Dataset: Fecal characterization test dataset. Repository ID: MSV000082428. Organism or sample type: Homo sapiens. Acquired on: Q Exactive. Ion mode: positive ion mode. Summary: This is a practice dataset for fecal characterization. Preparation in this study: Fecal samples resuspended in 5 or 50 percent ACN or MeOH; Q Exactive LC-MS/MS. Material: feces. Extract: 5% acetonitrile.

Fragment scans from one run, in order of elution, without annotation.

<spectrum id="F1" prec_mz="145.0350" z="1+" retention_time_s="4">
<mz>84.9598 97.0077 102.9701 121.9660 122.0192</mz>
<intensity>0.401 0.093 0.084 0.161 1.000</intensity>
</spectrum>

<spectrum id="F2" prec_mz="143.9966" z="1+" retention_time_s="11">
<mz>84.9597 97.0075 102.9702 120.0235 120.9808 122.0191</mz>
<intensity>1.000 0.089 0.219 0.225 0.091 0.181</intensity>
</spectrum>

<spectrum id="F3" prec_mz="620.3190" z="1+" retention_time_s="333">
<mz>230.0423 413.2658 620.3180</mz>
<intensity>1.000 0.120 0.128</intensity>
</spectrum>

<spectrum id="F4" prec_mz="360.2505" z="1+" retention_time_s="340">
<mz>67.0548 69.0700 70.0653 81.0701 86.0244 95.0854 119.0857 121.1017 122.1042 135.1171 150.1370 165.0477 169.1487 177.9208 216.1828 267.9232 341.2088 360.2529</mz>
<intensity>0.012 0.009 0.008 0.017 0.008 0.012 0.010 0.009 0.010 0.016 0.008 0.009 0.008 0.008 0.010 0.009 0.014 1.000</intensity>
</spectrum>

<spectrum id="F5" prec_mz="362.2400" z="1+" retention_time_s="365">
<mz>98.9337 229.8969</mz>
<intensity>0.961 1.000</intensity>
</spectrum>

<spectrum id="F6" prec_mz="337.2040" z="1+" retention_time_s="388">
<mz>55.0546 95.0853 319.1941 337.2053</mz>
<intensity>0.036 0.055 0.178 1.000</intensity>
</spectrum>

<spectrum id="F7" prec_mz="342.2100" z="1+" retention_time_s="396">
<mz>99.0916 272.3405 324.2395 342.2123</mz>
<intensity>0.160 0.037 0.051 1.000</intensity>
</spectrum>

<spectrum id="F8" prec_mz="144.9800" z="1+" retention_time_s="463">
<mz>62.9295 103.9556 121.9662 144.9825</mz>
<intensity>0.186 0.100 1.000 0.050</intensity>
</spectrum>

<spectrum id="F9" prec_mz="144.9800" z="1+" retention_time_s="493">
<mz>62.9294 103.9555 121.9661 144.9821</mz>
<intensity>0.203 0.103 1.000 0.054</intensity>
</spectrum>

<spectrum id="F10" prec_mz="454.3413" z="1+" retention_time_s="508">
<mz>90.9767 172.0495 213.0898 305.2809 454.3413</mz>
<intensity>0.016 0.188 0.019 0.089 1.000</intensity>
</spectrum>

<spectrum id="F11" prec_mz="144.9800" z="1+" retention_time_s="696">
<mz>62.9294 103.9556 121.9661 144.9816</mz>
<intensity>0.204 0.114 1.000 0.064</intensity>
</spectrum>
